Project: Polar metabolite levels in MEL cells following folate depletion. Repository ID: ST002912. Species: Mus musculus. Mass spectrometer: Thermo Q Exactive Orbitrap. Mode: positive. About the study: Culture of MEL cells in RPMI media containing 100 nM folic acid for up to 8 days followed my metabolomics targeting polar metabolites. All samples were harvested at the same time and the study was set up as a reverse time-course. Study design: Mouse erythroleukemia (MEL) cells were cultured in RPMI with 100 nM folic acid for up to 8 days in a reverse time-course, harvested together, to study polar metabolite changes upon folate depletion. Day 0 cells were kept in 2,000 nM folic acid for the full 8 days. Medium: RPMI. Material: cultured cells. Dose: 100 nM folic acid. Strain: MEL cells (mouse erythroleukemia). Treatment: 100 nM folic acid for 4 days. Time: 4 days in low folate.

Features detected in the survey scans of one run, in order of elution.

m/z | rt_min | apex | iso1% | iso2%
322.107 | 9.16 | 7.6e4 | - | -
351.068 | 9.16 | 7.5e4 | - | -
414.084 | 9.16 | 6.4e4 | - | -
311.185 | 9.16 | 6.0e4 | - | -
399.187 | 9.16 | 5.7e4 | - | -
358.980 | 9.16 | 5.5e4 | - | -
348.575 | 9.16 | 5.2e4 | - | -
280.163 | 9.16 | 5.2e4 | - | -
392.033 | 9.16 | 5.1e4 | - | -
306.030 | 9.16 | 5.0e4 | - | -
261.108 | 9.17 | 3.6e5 | - | -
329.145 | 9.17 | 1.9e5 | - | -
350.121 | 9.17 | 1.2e5 | - | -
123.040 | 9.19 | 6.8e5 | - | -
158.165 | 9.19 | 6.2e5 | - | -
170.058 | 9.19 | 5.5e5 | - | -
225.072 | 9.19 | 3.8e5 | - | -
194.118 | 9.19 | 3.3e5 | - | -
89.107 | 9.19 | 3.2e5 | - | -
377.203 | 9.19 | 2.6e5 | 7 | -
102.128 | 9.19 | 2.6e5 | - | -
273.253 | 9.19 | 2.6e5 | - | -
182.165 | 9.19 | 2.6e5 | - | -
82.014 | 9.19 | 2.2e5 | - | -
132.102 | 9.19 | 2.1e5 | - | -
208.045 | 9.19 | 2.0e5 | - | -
339.264 | 9.19 | 1.9e5 | - | -
226.180 | 9.19 | 1.9e5 | - | -
244.191 | 9.19 | 1.8e5 | - | -
124.024 | 9.19 | 1.7e5 | - | -
377.132 | 9.19 | 1.5e5 | - | -
470.260 | 9.19 | 1.5e5 | 9 | -
212.212 | 9.19 | 1.4e5 | - | -
186.196 | 9.19 | 1.4e5 | - | -
436.342 | 9.19 | 1.3e5 | - | -
420.332 | 9.19 | 1.1e5 | - | -
393.290 | 9.19 | 1.1e5 | - | -
257.153 | 9.19 | 1.0e5 | - | -
125.038 | 9.19 | 1.0e5 | - | -
284.079 | 9.19 | 9.9e4 | - | -
386.146 | 9.19 | 9.8e4 | - | -
469.070 | 9.19 | 8.5e4 | - | -
344.206 | 9.19 | 6.7e4 | - | -
371.326 | 9.19 | 6.4e4 | - | -
358.201 | 9.19 | 6.4e4 | - | -
341.101 | 9.19 | 6.1e4 | - | -
360.977 | 9.19 | 5.8e4 | - | -
259.238 | 9.19 | 5.2e4 | - | -
431.384 | 9.21 | 1.1e5 | 45 | -
428.275 | 9.21 | 5.7e4 | - | -
295.154 | 9.21 | 5.4e4 | - | -
136.062 | 9.23 | 6.4e5 | - | -
276.196 | 9.23 | 4.1e5 | - | -
130.043 | 9.23 | 3.6e5 | - | -
235.634 | 9.23 | 3.4e5 | - | -
284.196 | 9.23 | 2.9e5 | - | -
189.123 | 9.23 | 2.5e5 | - | -
353.120 | 9.23 | 2.2e5 | - | -
253.103 | 9.23 | 2.1e5 | - | -
524.057 | 9.23 | 2.0e5 | - | -
296.043 | 9.23 | 1.7e5 | - | -
214.180 | 9.23 | 1.3e5 | - | -
367.149 | 9.23 | 1.2e5 | - | -
304.161 | 9.23 | 1.1e5 | - | -
279.118 | 9.23 | 1.1e5 | - | -
339.345 | 9.23 | 1.1e5 | - | -
437.345 | 9.23 | 9.0e4 | - | -
324.217 | 9.23 | 8.1e4 | - | -
333.085 | 9.23 | 8.1e4 | - | -
256.175 | 9.23 | 8.0e4 | - | -
335.063 | 9.23 | 7.6e4 | - | -
464.373 | 9.23 | 6.8e4 | - | -
398.095 | 9.23 | 6.7e4 | - | -
467.054 | 9.23 | 6.4e4 | - | -
387.152 | 9.23 | 6.4e4 | - | -
279.046 | 9.23 | 6.2e4 | - | -
286.117 | 9.23 | 6.2e4 | - | -
526.431 | 9.23 | 6.1e4 | - | -
433.579 | 9.23 | 5.6e4 | - | -
400.243 | 9.23 | 5.5e4 | - | -
383.399 | 9.25 | 3.0e5 | 32 | -
460.269 | 9.25 | 6.5e4 | 16 | -
542.068 | 9.27 | 6.5e5 | 17 | -
124.059 | 9.27 | 4.3e5 | - | -
202.180 | 9.27 | 4.1e5 | - | -
330.139 | 9.27 | 3.5e5 | 18 | -
157.134 | 9.27 | 3.4e5 | - | -
73.901 | 9.27 | 3.0e5 | - | -
560.078 | 9.27 | 2.9e5 | - | -
158.154 | 9.27 | 2.3e5 | - | -
210.072 | 9.27 | 2.2e5 | - | -
358.163 | 9.27 | 2.0e5 | - | -
293.145 | 9.27 | 2.0e5 | - | -
768.089 | 9.27 | 2.0e5 | - | -
147.066 | 9.27 | 2.0e5 | - | -
152.032 | 9.27 | 1.5e5 | - | -
233.113 | 9.27 | 1.4e5 | - | -
382.115 | 9.27 | 1.3e5 | - | -
445.742 | 9.27 | 1.1e5 | - | -
384.548 | 9.27 | 1.1e5 | - | -
144.065 | 9.27 | 9.8e4 | - | -
90.091 | 9.27 | 9.6e4 | - | -
400.254 | 9.27 | 8.8e4 | - | -
265.139 | 9.27 | 8.0e4 | - | -
379.072 | 9.27 | 7.6e4 | - | -
444.308 | 9.27 | 7.5e4 | - | -
409.183 | 9.27 | 7.3e4 | - | -
331.030 | 9.27 | 6.9e4 | - | -
314.034 | 9.27 | 6.5e4 | - | -
284.070 | 9.27 | 6.4e4 | - | -
366.064 | 9.27 | 6.0e4 | - | -
266.123 | 9.27 | 5.9e4 | - | -
471.105 | 9.27 | 5.8e4 | - | -
285.180 | 9.27 | 5.6e4 | - | -
333.564 | 9.29 | 1.8e5 | 55 | -
130.044 | 9.31 | 6.5e5 | - | -
298.039 | 9.31 | 6.0e5 | - | -
309.048 | 9.31 | 3.8e5 | - | -
664.174 | 9.31 | 3.2e5 | - | -
442.128 | 9.31 | 3.2e5 | 18 | -
428.036 | 9.31 | 2.7e5 | - | -
675.104 | 9.31 | 2.2e5 | - | -
151.048 | 9.31 | 2.2e5 | - | -
374.130 | 9.31 | 2.2e5 | 5 | -
195.123 | 9.31 | 2.1e5 | - | -
147.064 | 9.31 | 2.0e5 | - | -
73.900 | 9.31 | 1.6e5 | - | -
297.042 | 9.31 | 1.5e5 | - | -
272.171 | 9.31 | 1.3e5 | - | -
297.084 | 9.31 | 1.3e5 | - | -
263.002 | 9.31 | 1.2e5 | - | -
462.181 | 9.31 | 1.1e5 | - | -
521.109 | 9.31 | 8.0e4 | - | -
282.040 | 9.31 | 8.0e4 | - | -
315.128 | 9.31 | 7.8e4 | - | -
389.166 | 9.31 | 7.4e4 | - | -
537.088 | 9.31 | 7.3e4 | - | -
390.203 | 9.31 | 7.0e4 | - | -
272.138 | 9.31 | 6.5e4 | - | -
429.136 | 9.31 | 6.0e4 | - | -
365.206 | 9.31 | 5.6e4 | - | -
397.022 | 9.33 | 9.2e4 | - | -
147.027 | 9.35 | 5.5e5 | - | -
147.135 | 9.35 | 5.2e5 | - | -
848.133 | 9.35 | 3.8e5 | - | -
221.003 | 9.35 | 3.6e5 | - | -
345.078 | 9.35 | 3.2e5 | - | -
147.096 | 9.35 | 2.9e5 | - | -
172.116 | 9.35 | 2.9e5 | - | -
214.986 | 9.35 | 2.7e5 | - | -
240.035 | 9.35 | 2.4e5 | - | -
110.027 | 9.35 | 2.4e5 | - | -
130.010 | 9.35 | 2.3e5 | - | -
130.099 | 9.35 | 2.1e5 | - | -
385.171 | 9.35 | 1.8e5 | - | -
281.134 | 9.35 | 1.7e5 | - | -
413.126 | 9.35 | 1.3e5 | - | -
244.165 | 9.35 | 1.2e5 | - | -
300.201 | 9.35 | 1.0e5 | - | -
277.102 | 9.35 | 9.9e4 | - | -
536.165 | 9.35 | 9.9e4 | - | -
432.561 | 9.35 | 9.1e4 | - | -
520.080 | 9.35 | 8.9e4 | - | -
424.363 | 9.35 | 8.7e4 | - | -
295.102 | 9.35 | 7.8e4 | - | -
371.326 | 9.35 | 7.5e4 | - | -
262.144 | 9.35 | 7.4e4 | - | -
256.013 | 9.36 | 2.8e5 | - | -
210.061 | 9.38 | 6.1e5 | - | -
126.022 | 9.38 | 6.0e5 | - | -
131.047 | 9.38 | 5.2e5 | - | -
171.076 | 9.38 | 4.4e5 | - | -
507.126 | 9.38 | 4.1e5 | 36 | -
278.032 | 9.38 | 2.6e5 | - | -
389.177 | 9.38 | 2.4e5 | - | -
431.562 | 9.38 | 2.3e5 | 79 | -
527.567 | 9.38 | 2.1e5 | 5 | -
506.130 | 9.38 | 1.9e5 | - | -
283.059 | 9.38 | 1.5e5 | - | -
439.551 | 9.38 | 1.3e5 | - | -
532.384 | 9.38 | 1.2e5 | - | -
396.027 | 9.38 | 1.1e5 | - | -
396.113 | 9.38 | 8.8e4 | - | -
254.175 | 9.38 | 7.6e4 | - | -
256.175 | 9.38 | 7.2e4 | - | -
519.578 | 9.38 | 7.2e4 | 22 | -
417.041 | 9.38 | 6.8e4 | - | -
318.025 | 9.40 | 9.3e4 | - | -
379.087 | 9.42 | 4.5e5 | 26 | -
283.067 | 9.42 | 3.2e5 | - | -
406.115 | 9.42 | 3.0e5 | - | -
284.530 | 9.42 | 2.8e5 | - | -
130.011 | 9.42 | 1.5e5 | - | -
524.575 | 9.42 | 1.4e5 | - | -
523.571 | 9.42 | 1.1e5 | - | -
396.988 | 9.42 | 1.0e5 | - | -
400.016 | 9.42 | 8.6e4 | - | -
399.032 | 9.42 | 8.2e4 | - | -
532.064 | 9.42 | 7.7e4 | - | -
292.972 | 9.44 | 9.1e4 | - | -
368.082 | 9.46 | 6.4e5 | - | -
372.546 | 9.46 | 5.1e5 | - | -
250.047 | 9.46 | 4.0e5 | - | -
568.053 | 9.46 | 3.4e5 | - | -
373.037 | 9.46 | 3.0e5 | - | -
553.061 | 9.46 | 2.0e5 | - | -
423.110 | 9.46 | 1.6e5 | - | -
387.070 | 9.46 | 1.3e5 | - | -
398.016 | 9.46 | 1.2e5 | - | -
389.011 | 9.46 | 1.2e5 | - | -
327.008 | 9.46 | 1.1e5 | - | -
360.150 | 9.46 | 9.9e4 | - | -
336.064 | 9.46 | 9.5e4 | - | -
279.686 | 9.46 | 7.9e4 | - | -
311.124 | 9.46 | 7.6e4 | - | -
353.071 | 9.46 | 6.9e4 | - | -
350.072 | 9.46 | 6.5e4 | - | -
258.072 | 9.48 | 9.8e4 | - | -
492.113 | 9.50 | 6.3e5 | - | -
276.998 | 9.50 | 5.8e5 | - | -
361.183 | 9.50 | 5.5e5 | 11 | -
399.012 | 9.50 | 5.5e5 | - | -
394.078 | 9.50 | 5.3e5 | 21 | -
483.109 | 9.50 | 4.8e5 | - | -
323.144 | 9.50 | 4.7e5 | 25 | -
384.042 | 9.50 | 4.4e5 | - | -
233.077 | 9.50 | 3.5e5 | - | -
237.006 | 9.50 | 3.5e5 | - | -
133.054 | 9.50 | 3.4e5 | - | -
435.020 | 9.50 | 3.2e5 | 22 | -
133.101 | 9.50 | 3.1e5 | - | -
331.062 | 9.50 | 3.1e5 | 25 | -
171.017 | 9.50 | 3.0e5 | - | -
442.089 | 9.50 | 2.6e5 | 7 | -
365.012 | 9.50 | 2.2e5 | - | -
365.130 | 9.50 | 1.9e5 | - | -
430.064 | 9.50 | 1.8e5 | - | -
743.083 | 9.50 | 1.8e5 | - | -
317.078 | 9.50 | 1.8e5 | - | -
545.092 | 9.50 | 1.6e5 | - | -
368.550 | 9.50 | 1.2e5 | - | -
377.058 | 9.50 | 1.2e5 | - | -
396.094 | 9.50 | 1.2e5 | - | -
509.070 | 9.50 | 1.1e5 | - | -
376.539 | 9.50 | 1.1e5 | - | -
495.100 | 9.50 | 1.1e5 | - | -
453.030 | 9.50 | 9.8e4 | - | -
442.140 | 9.50 | 8.6e4 | - | -
345.126 | 9.50 | 8.6e4 | - | -
365.104 | 9.50 | 8.3e4 | - | -
268.103 | 9.50 | 8.0e4 | - | -
304.114 | 9.50 | 7.8e4 | - | -
378.032 | 9.50 | 7.8e4 | - | -
386.092 | 9.50 | 7.3e4 | - | -
318.106 | 9.50 | 7.0e4 | - | -
315.019 | 9.50 | 6.9e4 | - | -
456.061 | 9.50 | 6.8e4 | - | -
297.107 | 9.50 | 6.8e4 | - | -
460.058 | 9.50 | 6.7e4 | - | -
295.114 | 9.50 | 6.3e4 | - | -
409.573 | 9.50 | 6.3e4 | 27 | -
428.035 | 9.50 | 6.0e4 | - | -
450.994 | 9.50 | 6.0e4 | - | -
390.116 | 9.50 | 5.0e4 | - | -
255.059 | 9.52 | 1.3e5 | - | -
523.072 | 9.52 | 1.3e5 | - | -
255.016 | 9.54 | 5.7e5 | - | -
222.097 | 9.54 | 5.1e5 | - | -
190.071 | 9.54 | 4.2e5 | - | -
272.043 | 9.54 | 2.9e5 | - | -
507.094 | 9.54 | 2.4e5 | 32 | -
191.066 | 9.54 | 1.9e5 | - | -
253.065 | 9.54 | 1.9e5 | - | -
70.029 | 9.54 | 1.8e5 | - | -
351.056 | 9.54 | 1.7e5 | - | -
115.039 | 9.54 | 1.7e5 | - | -
420.318 | 9.54 | 1.6e5 | - | -
97.028 | 9.54 | 1.4e5 | - | -
450.104 | 9.54 | 1.3e5 | - | -
216.993 | 9.54 | 1.2e5 | - | -
378.042 | 9.54 | 1.2e5 | - | -
405.144 | 9.54 | 1.1e5 | - | -
287.084 | 9.54 | 9.4e4 | - | -
374.042 | 9.54 | 8.4e4 | - | -
321.006 | 9.54 | 7.7e4 | - | -
279.093 | 9.54 | 6.8e4 | - | -
256.175 | 9.54 | 6.6e4 | - | -
471.044 | 9.54 | 5.9e4 | - | -
367.007 | 9.54 | 5.8e4 | - | -
279.118 | 9.54 | 5.7e4 | - | -
449.109 | 9.54 | 5.3e4 | - | -
113.023 | 9.57 | 5.8e5 | - | -
416.067 | 9.57 | 5.6e5 | - | -
362.060 | 9.57 | 5.5e5 | 17 | -
207.061 | 9.57 | 4.8e5 | - | -
266.087 | 9.57 | 4.5e5 | - | -
377.028 | 9.57 | 2.6e5 | - | -
368.049 | 9.57 | 2.4e5 | - | -
232.043 | 9.57 | 2.3e5 | - | -
198.089 | 9.57 | 2.1e5 | - | -
102.128 | 9.57 | 2.0e5 | - | -
263.087 | 9.57 | 2.0e5 | - | -
291.640 | 9.57 | 1.5e5 | - | -
133.009 | 9.57 | 1.3e5 | - | -
393.022 | 9.57 | 1.2e5 | - | -
393.082 | 9.57 | 1.1e5 | - | -
436.342 | 9.57 | 9.8e4 | - | -
395.027 | 9.57 | 8.9e4 | - | -
456.208 | 9.57 | 8.2e4 | - | -
471.104 | 9.57 | 7.3e4 | - | -
405.118 | 9.57 | 7.2e4 | - | -
347.039 | 9.57 | 7.1e4 | - | -
333.176 | 9.57 | 6.8e4 | - | -
307.907 | 9.57 | 6.7e4 | - | -
133.067 | 9.61 | 5.6e5 | - | -
84.043 | 9.61 | 4.3e5 | - | -
201.025 | 9.61 | 3.0e5 | - | -
282.063 | 9.61 | 1.7e5 | - | -
307.083 | 9.61 | 1.5e5 | - | -
361.171 | 9.61 | 1.4e5 | - | -
188.176 | 9.61 | 1.1e5 | - | -
385.044 | 9.61 | 1.0e5 | - | -
411.033 | 9.61 | 9.2e4 | - | -
462.113 | 9.61 | 8.9e4 | - | -
162.076 | 9.65 | 5.8e5 | - | -
111.008 | 9.65 | 4.3e5 | - | -
482.107 | 9.65 | 4.2e5 | - | -
200.076 | 9.65 | 3.7e5 | - | -
142.032 | 9.65 | 3.6e5 | - | -
668.141 | 9.65 | 2.5e5 | - | -
199.180 | 9.65 | 2.3e5 | - | -
264.107 | 9.65 | 2.3e5 | - | -
305.598 | 9.65 | 2.1e5 | - | -
312.090 | 9.65 | 2.0e5 | - | -
173.092 | 9.65 | 1.9e5 | - | -
276.119 | 9.65 | 1.5e5 | - | -
326.108 | 9.65 | 1.4e5 | - | -
347.049 | 9.65 | 1.4e5 | - | -
266.122 | 9.65 | 1.1e5 | - | -
514.090 | 9.65 | 9.2e4 | - | -
332.069 | 9.67 | 2.3e5 | - | -
77.022 | 9.69 | 5.3e5 | - | -
291.064 | 9.69 | 3.4e5 | - | -
250.093 | 9.69 | 3.2e5 | - | -
282.081 | 9.69 | 2.3e5 | - | -
370.005 | 9.69 | 2.2e5 | - | -
348.044 | 9.69 | 1.7e5 | - | -
519.178 | 9.69 | 1.5e5 | - | -
330.062 | 9.69 | 1.5e5 | - | -
466.099 | 9.69 | 1.3e5 | - | -
417.069 | 9.69 | 1.1e5 | - | -
506.092 | 9.70 | 6.6e5 | - | -
384.114 | 9.70 | 4.6e5 | - | -
290.080 | 9.70 | 2.8e5 | - | -
76.020 | 9.72 | 5.3e5 | - | -
522.070 | 9.72 | 5.0e5 | - | -
309.128 | 9.72 | 1.8e5 | - | -
308.140 | 9.72 | 1.7e5 | - | -
308.130 | 9.72 | 1.7e5 | - | -
613.158 | 9.72 | 1.6e5 | - | -
433.330 | 9.72 | 1.6e5 | - | -
283.059 | 9.72 | 1.6e5 | - | -
110.057 | 9.76 | 4.9e5 | - | -
508.110 | 9.76 | 4.6e5 | - | -
477.114 | 9.76 | 3.3e5 | - | -
333.076 | 9.76 | 3.1e5 | - | -
382.074 | 9.76 | 2.8e5 | - | -
522.093 | 9.76 | 2.1e5 | 27 | -
372.000 | 9.76 | 1.5e5 | - | -
538.071 | 9.76 | 1.4e5 | - | -
431.119 | 9.76 | 1.4e5 | - | -
339.344 | 9.76 | 1.2e5 | - | -
382.087 | 9.78 | 6.6e4 | - | -
400.080 | 9.78 | 4.8e4 | - | -
198.053 | 9.80 | 6.1e5 | - | -
362.039 | 9.80 | 5.1e5 | - | -
91.743 | 9.80 | 2.6e5 | - | -
421.110 | 9.80 | 2.3e5 | - | -
420.072 | 9.80 | 1.9e5 | - | -
494.160 | 9.80 | 1.9e5 | - | -
407.115 | 9.80 | 1.8e5 | - | -
493.091 | 9.82 | 2.3e5 | - | -
529.112 | 9.82 | 1.1e5 | - | -
345.077 | 9.82 | 7.5e4 | - | -
446.068 | 9.84 | 6.2e5 | - | -
148.049 | 9.84 | 6.2e5 | - | -
516.125 | 9.84 | 3.5e5 | - | -
238.045 | 9.84 | 3.3e5 | - | -
71.073 | 9.84 | 3.0e5 | - | -
279.685 | 9.84 | 3.0e5 | - | -
297.043 | 9.84 | 2.7e5 | - | -
334.064 | 9.84 | 2.6e5 | - | -
426.046 | 9.84 | 2.0e5 | - | -
268.584 | 9.85 | 5.8e4 | - | -
86.096 | 9.87 | 5.6e5 | - | -
263.049 | 9.87 | 5.2e5 | - | -
85.028 | 9.87 | 5.1e5 | - | -
264.047 | 9.87 | 3.9e5 | - | -
132.102 | 9.87 | 2.9e5 | - | -
297.587 | 9.87 | 2.2e5 | - | -
